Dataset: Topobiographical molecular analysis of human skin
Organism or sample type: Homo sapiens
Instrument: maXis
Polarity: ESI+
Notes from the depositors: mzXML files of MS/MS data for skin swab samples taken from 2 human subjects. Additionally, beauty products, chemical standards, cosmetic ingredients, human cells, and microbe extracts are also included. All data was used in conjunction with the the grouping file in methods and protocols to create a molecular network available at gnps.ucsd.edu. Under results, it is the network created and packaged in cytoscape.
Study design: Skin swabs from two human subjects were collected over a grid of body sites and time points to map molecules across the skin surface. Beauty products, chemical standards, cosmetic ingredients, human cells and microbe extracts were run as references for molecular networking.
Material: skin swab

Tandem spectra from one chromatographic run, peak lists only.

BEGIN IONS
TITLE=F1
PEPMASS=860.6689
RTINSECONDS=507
105.0368 10
117.0861 12
133.0839 10
177.1128 10
179.1134 9
231.1420 9
250.1301 10
261.2145 9
273.1763 9
291.2224 11
299.2053 9
365.1427 12
381.2198 13
384.4017 9
442.3138 10
519.3720 21
566.4696 9
857.5029 10
857.5883 18
857.7558 16
858.5710 15
860.6593 100
END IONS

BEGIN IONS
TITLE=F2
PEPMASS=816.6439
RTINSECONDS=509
105.0348 11
123.0834 8
132.0985 10
135.0778 9
207.1727 9
223.0857 8
225.1244 9
277.2065 9
283.0396 8
305.1773 8
337.1081 8
357.2432 8
401.2262 9
428.2816 8
449.3452 9
472.3910 8
473.4330 8
477.3560 52
675.5035 8
689.9866 9
799.6036 24
816.6400 100
END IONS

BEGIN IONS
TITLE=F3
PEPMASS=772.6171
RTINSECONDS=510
95.0862 9
107.0822 8
133.0852 8
147.0768 8
151.1114 9
156.0959 8
159.1059 8
185.1393 8
217.1569 8
221.1507 9
228.0872 9
233.1564 8
257.2324 8
269.1364 9
329.2261 8
347.2452 12
610.5005 8
755.5893 21
756.5889 12
769.6097 11
770.5928 15
772.6180 100
END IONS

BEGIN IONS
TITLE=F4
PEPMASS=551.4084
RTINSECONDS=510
101.0611 15
115.1108 28
173.1524 35
231.1916 28
272.1940 24
277.2184 48
289.2424 18
295.2278 22
298.7430 21
301.2169 17
330.2324 18
347.2748 16
533.4498 28
539.9112 38
540.4123 56
541.4217 29
542.3915 50
542.8926 32
548.4261 51
548.9259 100
549.4285 37
551.4039 96
END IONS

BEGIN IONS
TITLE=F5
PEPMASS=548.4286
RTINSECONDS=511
115.1102 12
117.0895 9
173.1522 28
214.1536 7
231.1949 7
233.1777 8
269.7128 7
277.2153 18
289.2271 8
295.2233 21
298.7388 11
299.2334 9
301.2135 8
327.7603 10
359.2562 8
533.4551 10
539.9106 64
540.4155 35
540.9132 21
542.3879 14
542.8877 13
548.4250 100
END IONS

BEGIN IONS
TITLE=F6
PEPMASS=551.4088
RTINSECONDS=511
117.0899 12
141.1132 14
173.1524 39
231.1952 27
269.7244 14
277.2154 40
295.2257 44
296.2204 11
301.2172 23
465.3779 11
533.4553 17
539.9103 58
540.4091 33
540.9172 12
541.4103 20
542.3896 43
542.8912 28
548.4249 33
548.9286 48
549.3613 16
549.4244 28
551.4030 100
END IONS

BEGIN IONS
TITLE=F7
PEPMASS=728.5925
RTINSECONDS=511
129.0701 5
133.0854 7
177.1109 9
210.1247 6
227.1287 12
229.1935 5
243.9181 5
309.1791 9
337.1003 7
349.2021 6
381.1459 6
435.2381 6
474.2204 7
521.3760 5
570.4710 10
578.9203 6
709.4884 7
711.5598 16
712.5588 14
713.5781 8
726.5450 7
728.5855 100
END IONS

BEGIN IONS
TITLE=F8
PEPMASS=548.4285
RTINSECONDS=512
173.1537 23
174.1565 9
193.1226 8
214.1541 14
231.2033 11
233.1672 22
243.1717 11
269.7213 13
270.2191 8
289.2344 12
298.7373 13
321.1204 7
337.0952 9
446.3199 7
539.9117 86
540.4117 35
540.9135 22
541.4219 8
542.3871 20
542.8441 7
542.8895 19
548.4241 100
END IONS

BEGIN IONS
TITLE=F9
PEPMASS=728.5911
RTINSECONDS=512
93.0692 12
95.0843 10
177.1127 11
199.0916 10
227.1260 46
249.1076 11
254.1868 11
309.1284 10
337.1049 27
453.2455 48
454.2538 17
455.2587 12
483.3686 11
484.3747 19
521.3884 25
629.4742 11
691.4731 21
692.4807 13
711.5557 17
712.5713 14
726.5124 13
728.5869 100
END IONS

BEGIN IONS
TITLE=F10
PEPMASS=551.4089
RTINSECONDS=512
115.0427 10
115.1096 21
173.1531 24
174.1582 13
271.2245 10
278.2203 14
298.7411 29
330.2394 15
347.2758 17
537.5025 11
539.9149 42
540.4138 46
540.7662 11
540.9153 37
541.4183 13
542.3892 52
542.8937 24
543.3840 21
548.4168 46
548.9234 63
549.4224 31
551.4025 100
END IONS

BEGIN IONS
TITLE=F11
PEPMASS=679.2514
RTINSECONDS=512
105.0673 5
133.0806 5
167.0649 5
198.9794 4
261.1566 4
277.1601 4
277.2097 4
283.2561 7
290.7237 5
293.2138 4
330.3237 4
333.3078 6
337.1048 48
338.1083 9
364.9006 4
365.1337 100
365.7442 5
366.1355 38
661.4294 4
676.6001 7
677.4855 10
677.6062 6
END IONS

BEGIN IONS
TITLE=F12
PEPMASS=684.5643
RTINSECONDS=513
158.9580 5
175.0997 7
177.1095 6
221.1371 8
263.1620 6
265.1589 7
276.1812 6
277.2163 8
298.9335 6
353.2858 6
366.1404 10
367.1352 8
395.2414 10
407.1495 6
508.3583 6
623.5008 8
629.4592 6
667.5320 28
668.5352 11
674.4804 6
682.5632 6
684.5589 100
END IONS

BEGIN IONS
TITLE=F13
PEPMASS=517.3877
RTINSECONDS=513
95.0862 6
105.0449 6
107.9666 7
123.0437 7
152.0760 6
177.0890 21
215.1280 7
219.1348 6
233.1122 11
261.1458 11
262.1374 8
301.2203 7
313.2669 6
315.2688 8
327.2810 8
354.8383 7
359.7538 6
365.1376 6
377.1958 6
379.2038 7
515.3639 10
517.3811 100
END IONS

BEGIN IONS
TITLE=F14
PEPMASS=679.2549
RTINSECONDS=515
117.0903 4
146.1116 5
195.1420 5
265.1363 4
281.2129 4
283.2619 7
284.2663 6
285.2681 4
291.1985 4
309.3207 4
337.1015 44
338.1079 11
365.1352 100
365.7556 4
366.1365 25
367.1358 7
393.2536 4
509.3361 4
676.4537 6
676.6064 7
677.4983 10
677.5688 4
END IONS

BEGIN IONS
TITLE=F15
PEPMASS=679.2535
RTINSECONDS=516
93.0692 3
155.0717 2
203.1602 3
207.2155 3
265.1492 2
283.2587 10
284.2714 3
305.2397 3
309.2796 3
337.1046 47
337.2321 5
338.1079 9
339.1062 3
365.1340 100
366.1367 23
367.1415 5
503.3993 3
507.3629 3
646.4851 2
676.4502 3
677.4560 5
677.6108 4
END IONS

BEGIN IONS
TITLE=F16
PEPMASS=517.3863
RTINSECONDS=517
105.0312 11
109.0611 7
123.1142 6
142.0950 10
145.1016 9
177.0895 37
178.0926 7
181.1546 7
187.1492 8
199.1264 8
206.1494 6
223.1568 8
261.1425 11
365.1398 7
377.1934 16
434.2432 7
455.3493 7
479.3932 6
500.4329 7
501.3984 7
515.3583 11
517.3852 100
END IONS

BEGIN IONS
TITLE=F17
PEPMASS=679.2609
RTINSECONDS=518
109.0705 3
161.0983 3
177.0925 6
283.2546 9
284.2597 5
301.7071 3
337.1046 33
338.1067 14
350.9170 3
365.1355 100
366.1360 31
367.1382 6
379.1923 3
468.3249 3
477.3631 4
495.2695 3
519.3865 3
521.3685 4
675.4460 4
676.4464 4
676.6067 7
677.4494 3
END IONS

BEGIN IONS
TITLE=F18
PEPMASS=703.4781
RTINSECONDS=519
91.0586 4
97.0994 4
105.0327 9
115.1109 5
119.0844 8
139.0753 5
163.0745 10
164.0744 4
175.1286 4
241.1439 4
272.1945 4
297.2824 4
309.2825 5
341.2343 4
360.1787 6
365.1348 100
366.1351 10
509.3405 5
699.4710 6
700.5452 9
701.4714 5
701.5255 7
END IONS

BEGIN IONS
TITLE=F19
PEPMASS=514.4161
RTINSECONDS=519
105.0328 19
109.0663 15
117.0666 17
143.0826 16
167.1083 23
171.1185 17
177.0895 72
178.0925 17
193.1197 31
209.1172 38
210.1169 32
227.1243 18
281.2695 15
282.2573 17
365.1360 33
377.1934 31
378.2017 18
385.6811 17
457.3624 16
460.3222 17
512.4209 19
514.4174 100
END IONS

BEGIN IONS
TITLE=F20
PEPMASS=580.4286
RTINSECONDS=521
115.1066 13
117.0894 18
173.1498 48
231.1956 12
233.1707 17
250.1991 11
289.2323 10
298.7390 15
337.1030 17
365.1398 11
568.9301 48
569.4362 29
569.9336 21
570.9380 11
571.4105 20
571.9140 20
572.4056 15
577.4493 52
577.9478 100
578.4487 59
578.5045 12
580.4249 97
END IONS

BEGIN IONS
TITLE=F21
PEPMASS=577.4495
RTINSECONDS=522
115.1109 11
117.0899 8
173.1496 11
175.1365 5
214.1580 5
231.1972 9
251.1855 3
291.2180 4
298.7378 5
327.7576 4
330.2456 5
337.1067 5
365.1322 4
427.9605 3
568.9294 34
569.4353 33
569.9313 16
570.4395 4
571.4053 19
571.9158 9
572.4197 5
577.4454 100
END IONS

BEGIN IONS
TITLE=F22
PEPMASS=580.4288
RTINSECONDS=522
115.1119 20
117.0892 19
173.1499 29
231.1951 9
233.1745 10
272.1982 11
291.2154 6
327.7559 10
349.7782 7
365.1360 8
388.2741 6
568.9329 30
569.4291 27
569.9348 16
570.4355 11
571.4088 21
571.9052 10
577.4481 43
577.5245 8
577.9471 69
578.4500 46
580.4278 100
END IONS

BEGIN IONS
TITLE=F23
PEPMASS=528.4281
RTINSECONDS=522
95.0882 8
98.0657 6
107.0849 6
111.0791 6
121.1019 6
133.0966 6
146.0971 6
149.0921 10
163.1106 6
167.1053 8
191.1018 6
209.1146 6
227.1314 8
243.1270 6
243.1734 7
251.0584 6
275.1118 6
313.2845 6
493.3899 100
494.3918 47
495.3970 9
511.3976 14
END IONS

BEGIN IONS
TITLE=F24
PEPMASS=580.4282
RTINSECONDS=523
115.1100 24
117.0905 21
173.1510 29
185.1382 7
212.1816 10
231.1961 13
243.1740 11
269.7202 18
289.2344 8
299.2361 13
337.1079 7
568.9271 30
569.4331 38
569.9354 32
570.4379 16
571.4079 14
571.9111 22
572.4176 10
577.4468 52
577.9478 81
578.4481 46
580.4252 100
END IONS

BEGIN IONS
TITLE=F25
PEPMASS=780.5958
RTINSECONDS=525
104.0204 9
111.0812 9
115.1106 12
173.1138 9
173.1509 26
175.1312 12
231.1994 13
239.1475 9
265.2172 9
301.0720 11
337.1033 12
364.2969 10
365.1290 38
381.2352 10
387.2575 9
411.2920 9
439.8533 11
765.4043 9
772.0770 17
776.5289 11
777.6280 14
780.5956 100
END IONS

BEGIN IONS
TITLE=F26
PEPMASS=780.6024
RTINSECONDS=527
116.0792 8
117.0913 20
173.1521 14
176.1333 8
177.1603 9
214.1555 9
234.1764 9
251.1624 8
283.2694 13
284.2448 8
320.3441 9
337.1052 25
339.1003 8
347.2156 10
365.1335 45
366.1389 17
471.3327 8
517.3450 8
763.6727 9
772.5820 11
777.5645 9
780.5930 100
END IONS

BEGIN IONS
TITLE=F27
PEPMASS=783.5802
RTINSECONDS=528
115.1110 11
173.1511 18
175.1295 16
229.1363 16
233.1746 12
275.1895 9
337.1056 17
365.1366 28
366.1380 11
371.2475 16
441.3232 9
443.8411 11
471.2975 10
763.5598 10
778.3737 10
779.5612 10
780.5195 10
780.5941 79
781.0944 100
781.5113 11
781.5935 36
783.5742 90
END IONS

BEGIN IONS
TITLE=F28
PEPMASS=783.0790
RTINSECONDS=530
115.1122 24
117.0909 17
173.1527 10
175.1733 6
185.1381 6
231.1940 16
233.1750 14
260.2345 10
291.2222 6
328.3223 10
365.1345 39
366.1362 19
370.2579 7
471.3041 7
471.3513 7
588.5328 7
750.5939 7
768.5985 14
769.5949 9
772.5917 7
780.5908 78
781.0924 100
END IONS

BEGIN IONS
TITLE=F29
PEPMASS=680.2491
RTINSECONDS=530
337.1041 38
338.1081 5
365.1356 100
366.1366 17
367.1359 4
551.3314 2
677.4878 2
677.6081 2
678.4933 3
END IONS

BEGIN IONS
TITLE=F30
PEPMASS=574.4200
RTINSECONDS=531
98.0676 22
115.9615 19
125.0965 24
151.1089 24
174.1565 20
175.1339 18
195.1420 19
207.0982 18
213.1936 22
227.2071 18
228.2013 18
233.0805 27
262.1728 24
265.1104 17
280.2002 17
292.2070 31
306.1400 18
317.1690 100
318.1716 32
337.1028 27
509.9869 19
571.3870 26
END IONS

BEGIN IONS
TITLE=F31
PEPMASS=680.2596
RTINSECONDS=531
117.0860 2
231.1797 2
265.2075 2
283.2602 6
291.2130 2
295.2659 2
298.7308 2
337.1034 54
338.1058 9
339.1039 4
365.1343 100
366.1353 22
367.1407 5
383.1344 3
439.2025 4
663.4502 6
664.4570 2
677.4637 2
677.6184 2
678.4734 4
678.6020 2
END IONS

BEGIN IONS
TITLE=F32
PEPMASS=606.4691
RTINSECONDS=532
115.1107 8
117.0869 7
173.1520 16
232.1964 7
253.2083 5
255.2261 6
267.1564 9
299.2396 5
337.1069 6
365.1339 23
366.1421 12
423.3568 6
429.2859 6
597.9531 30
598.4527 35
598.9586 6
600.9362 10
601.1828 6
603.4250 9
604.3262 6
604.5022 6
606.4673 100
END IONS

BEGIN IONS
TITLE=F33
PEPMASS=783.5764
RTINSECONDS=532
115.1115 24
117.0881 11
173.1504 37
214.1526 10
231.1981 17
289.2375 8
291.2133 11
337.1036 19
365.1340 58
366.1421 25
471.3421 10
472.3450 14
473.3602 10
487.3208 9
729.5606 10
772.5702 15
773.5555 9
780.4579 11
780.5892 100
781.0936 92
781.5944 58
783.5736 85
END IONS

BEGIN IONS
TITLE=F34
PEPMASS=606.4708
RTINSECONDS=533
115.1122 5
117.0913 5
173.1516 10
261.1082 6
269.7159 3
272.1986 5
298.7417 3
337.0982 3
347.2804 3
359.2620 4
365.1352 6
366.1312 3
423.3604 6
597.9512 25
598.4551 15
598.9553 9
599.4532 4
600.4348 4
600.9315 5
603.4366 5
604.4236 4
606.4659 100
END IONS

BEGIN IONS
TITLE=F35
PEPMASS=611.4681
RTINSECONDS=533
95.0855 9
105.0680 9
115.1113 10
149.1286 9
173.1526 16
174.1553 13
185.1337 22
214.1523 29
215.1525 8
217.1540 9
231.1950 11
244.1781 12
272.1971 10
285.2215 11
289.2395 14
293.1701 10
311.1813 9
423.3619 100
424.3647 39
600.9266 11
608.9423 19
609.4453 13
END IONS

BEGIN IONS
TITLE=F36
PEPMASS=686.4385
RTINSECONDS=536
109.1047 23
167.1086 17
215.1459 19
245.1430 25
250.2589 17
268.1718 17
272.1913 18
277.2174 16
296.3029 19
319.7537 35
348.1923 16
361.2309 18
381.2261 18
385.7983 18
401.2276 17
411.3565 19
428.2197 17
472.3908 17
649.4598 22
652.4761 26
683.5062 31
686.4424 100
END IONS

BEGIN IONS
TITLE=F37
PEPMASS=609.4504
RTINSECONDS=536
115.1104 10
117.0900 6
173.1535 11
231.1951 6
241.2032 4
243.1760 6
267.1560 5
269.7175 7
289.2321 4
298.7353 4
301.2125 7
356.7811 4
597.9529 16
598.4532 13
598.9560 10
600.4317 17
600.9337 10
601.4316 7
606.4676 68
606.9675 71
607.4701 39
609.4460 100
END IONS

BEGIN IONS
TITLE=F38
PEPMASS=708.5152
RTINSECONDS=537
327.0766 3
328.0824 4
365.1342 100
366.1382 26
367.1400 4
383.1362 10
384.1398 4
439.2025 5
440.2017 4
495.2650 7
663.4539 13
664.4537 11
665.4466 3
706.5029 3
708.5096 13
END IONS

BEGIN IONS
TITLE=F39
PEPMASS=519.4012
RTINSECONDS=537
105.0307 13
105.0653 5
111.0414 5
127.0767 4
155.0446 4
177.0907 14
233.1134 28
234.1198 7
235.1186 7
239.2398 4
269.2440 4
337.1738 4
365.1400 9
369.7856 4
373.1730 4
378.2005 7
383.2433 5
467.3273 5
477.3138 13
478.3077 6
516.2695 4
517.3845 100
END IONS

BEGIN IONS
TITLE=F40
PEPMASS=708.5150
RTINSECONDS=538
181.0851 3
251.0417 2
307.1093 3
327.0765 6
365.1344 100
366.1385 32
367.1369 5
383.1374 20
384.1384 4
385.1349 2
439.2032 15
440.2052 4
467.3746 2
495.2651 10
497.2785 3
607.3960 2
661.4655 2
663.4547 12
664.4607 9
704.4948 2
705.5005 3
708.5093 22
END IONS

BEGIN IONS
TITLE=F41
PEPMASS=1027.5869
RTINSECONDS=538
203.0554 3
209.1145 3
243.1045 3
244.8537 3
365.1352 100
366.1369 24
367.1400 5
439.1935 4
496.2640 4
497.3158 3
608.3930 3
663.4539 5
664.4580 5
665.4706 3
683.2194 3
685.4282 16
686.4405 15
687.4549 3
699.4766 3
919.6705 3
1025.1632 3
1027.5768 6
END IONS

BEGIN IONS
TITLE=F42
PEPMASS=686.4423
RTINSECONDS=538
141.1120 14
157.1185 11
173.1531 18
186.1226 12
206.1442 12
226.9537 11
244.1356 15
264.1790 14
319.7503 14
328.0784 12
339.1188 12
349.2506 11
384.1389 20
395.2038 15
440.2114 23
665.4706 22
668.4686 18
677.0028 13
683.4655 14
683.5640 15
684.5342 14
686.4412 100
END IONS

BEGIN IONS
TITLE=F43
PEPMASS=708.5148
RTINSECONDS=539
327.0770 2
365.1351 100
366.1382 23
367.1409 4
383.1371 5
439.1997 5
495.2653 5
663.4548 18
664.4532 10
665.4498 3
705.4954 3
708.5090 15
END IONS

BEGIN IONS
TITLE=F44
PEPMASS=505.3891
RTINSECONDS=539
109.0601 9
123.1187 9
127.0789 8
155.1039 9
216.9196 10
219.1037 9
221.1330 8
253.1671 8
365.1320 6
366.1424 9
426.8960 7
441.3524 8
505.3840 100
END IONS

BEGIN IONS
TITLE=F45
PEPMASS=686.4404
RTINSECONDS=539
119.0825 12
133.1035 12
157.1210 14
186.1199 12
205.1344 11
206.1408 11
214.1555 13
240.9032 12
329.0836 15
365.1358 26
390.3101 13
400.3027 12
401.2261 11
416.2299 11
497.2669 12
665.4644 26
666.4592 19
679.9337 11
683.4879 13
684.1705 12
684.4914 16
686.4375 100
END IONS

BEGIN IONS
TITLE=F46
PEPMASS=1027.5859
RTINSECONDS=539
101.0251 3
163.0726 3
192.1431 3
222.2371 3
243.1022 4
315.2371 3
335.2089 3
336.2945 4
365.1339 100
366.1393 49
367.1283 6
440.2046 3
496.2658 4
552.3228 5
603.4810 3
665.4624 4
670.2275 3
676.0821 4
685.4357 7
686.4458 14
733.5440 3
1027.5721 7
END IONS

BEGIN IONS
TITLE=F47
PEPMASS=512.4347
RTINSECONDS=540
99.0417 4
101.0602 7
109.0974 4
113.0588 5
133.0990 6
147.1156 3
165.1280 3
175.0181 5
175.1083 14
176.1143 3
177.0901 9
193.1214 27
211.1320 100
212.1380 20
213.1519 4
228.2042 3
337.1058 3
338.1015 3
355.2578 3
377.1986 7
479.4106 4
510.3995 6
END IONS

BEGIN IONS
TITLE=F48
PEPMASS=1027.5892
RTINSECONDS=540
174.1512 2
243.0928 3
244.1024 3
260.8899 2
345.2270 2
364.7068 3
365.1345 100
365.2326 3
366.1382 22
367.1430 13
400.8875 3
411.2476 3
495.2612 4
609.3853 2
663.4500 3
664.4516 7
685.2159 3
685.4336 15
686.4409 5
687.4349 3
688.4567 3
1025.7714 3
END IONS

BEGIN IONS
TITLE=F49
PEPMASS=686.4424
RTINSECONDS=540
157.1239 7
172.1186 12
191.0147 7
198.1165 7
203.1658 7
215.1312 8
219.1359 8
231.2054 8
235.1550 7
319.1780 7
327.7379 8
384.1426 7
417.2931 7
429.2610 10
445.2704 7
476.3311 7
585.4153 7
648.5056 7
650.5374 7
665.4608 10
678.4619 7
686.4342 100
END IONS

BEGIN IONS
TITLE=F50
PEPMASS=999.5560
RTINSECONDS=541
99.0446 4
109.0953 4
171.0976 4
284.1576 4
288.1496 4
302.0662 4
337.1034 100
338.1078 31
339.1100 5
365.0295 5
385.2751 4
507.3053 4
555.3336 4
557.1905 4
559.3748 4
685.4327 15
686.4376 13
688.4776 4
766.5211 4
785.5730 4
832.5616 4
971.5701 4
END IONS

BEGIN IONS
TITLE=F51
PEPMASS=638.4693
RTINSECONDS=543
115.1143 13
117.0896 23
139.1153 11
173.1508 16
231.1938 26
233.1694 16
249.2097 12
325.1985 11
337.0998 23
338.1079 13
365.1312 18
386.2517 11
605.4659 20
617.4532 13
626.9762 13
627.4749 18
629.4465 28
630.4724 15
635.4824 100
635.9898 49
636.4827 37
638.4688 85
END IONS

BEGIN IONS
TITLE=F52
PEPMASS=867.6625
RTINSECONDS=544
115.1102 33
117.0893 10
145.1160 9
157.1211 10
173.1526 35
185.1286 12
231.1935 17
233.1697 18
247.1332 14
251.1247 10
255.2280 12
298.9681 10
619.4885 10
852.7094 10
863.5882 12
864.6271 12
864.6918 15
865.5905 10
865.6559 15
865.7050 15
865.9097 13
867.6539 100
END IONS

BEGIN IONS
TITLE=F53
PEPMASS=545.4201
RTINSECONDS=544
93.0692 4
123.0790 6
144.0737 5
151.0699 5
152.0797 6
197.0827 4
217.0955 6
221.1538 4
223.1600 5
237.1473 4
239.1600 4
244.1450 5
247.1426 4
256.0923 4
261.1431 6
337.1007 4
414.7509 6
475.8240 5
509.3319 4
509.4327 4
543.3798 3
545.4138 100
END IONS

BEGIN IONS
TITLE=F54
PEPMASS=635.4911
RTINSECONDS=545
115.1107 6
117.0900 6
173.1539 8
175.1302 3
231.1944 3
233.1722 3
255.1640 3
269.7170 3
283.2633 3
327.7606 2
337.1051 6
338.1017 2
365.1443 4
626.9725 15
627.4780 10
627.9704 6
628.4821 2
629.4529 6
632.4384 2
632.5848 3
633.4258 2
635.4887 100
END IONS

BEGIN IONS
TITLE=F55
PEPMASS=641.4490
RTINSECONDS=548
115.1125 9
173.1509 7
214.1540 5
233.1801 3
243.1751 4
272.1968 5
301.2148 4
313.1943 4
313.2694 5
369.2591 3
371.2413 3
411.3611 12
485.3382 3
606.4713 3
629.4507 8
629.9561 11
630.4667 3
637.9664 99
638.4680 100
638.9680 43
639.4719 25
641.4475 29
END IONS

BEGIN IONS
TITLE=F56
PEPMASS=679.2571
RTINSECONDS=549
161.0983 2
218.0867 2
261.1952 2
283.2610 8
284.2631 5
299.2037 2
301.7382 3
337.1028 63
338.1069 12
339.1069 7
365.1348 100
365.2767 2
366.1386 27
367.1364 4
395.3626 3
399.2494 2
439.2056 2
663.4443 4
665.4518 2
676.6010 3
677.4797 4
677.5916 3
END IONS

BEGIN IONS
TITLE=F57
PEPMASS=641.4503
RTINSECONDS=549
115.1090 6
173.1511 9
177.1128 5
185.1352 4
214.1553 6
231.1885 5
243.1737 5
337.1035 4
385.2051 4
388.2704 4
429.2869 4
605.4686 5
629.4517 4
629.9619 4
630.4552 6
630.9567 4
637.9650 100
638.4673 89
638.9651 46
639.4634 18
639.9470 10
641.4493 36
END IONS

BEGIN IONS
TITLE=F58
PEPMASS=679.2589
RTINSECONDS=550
283.2609 6
337.1028 43
338.1062 10
365.1339 100
366.1370 19
439.1924 2
676.6050 3
677.5128 3
END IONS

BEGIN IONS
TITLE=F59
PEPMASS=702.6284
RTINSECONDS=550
95.0416 5
105.0328 5
109.0621 6
119.0844 7
163.0719 15
172.8419 5
210.1074 5
237.1104 5
244.1821 5
283.2636 6
289.1631 5
309.2777 20
310.2781 6
330.2297 5
365.1350 100
366.1306 6
389.2267 7
530.8947 6
685.5891 6
692.7255 5
696.0208 5
702.6187 24
END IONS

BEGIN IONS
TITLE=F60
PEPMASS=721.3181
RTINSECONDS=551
117.0904 5
155.1238 5
177.0967 7
281.2266 4
283.2570 13
284.2725 4
300.2861 4
310.2762 5
337.1972 4
379.2156 4
381.1081 15
404.2545 4
407.3704 6
417.1878 5
717.3768 4
717.4941 6
718.3664 6
718.4905 6
718.5728 9
719.4889 11
719.5718 7
721.3143 100
END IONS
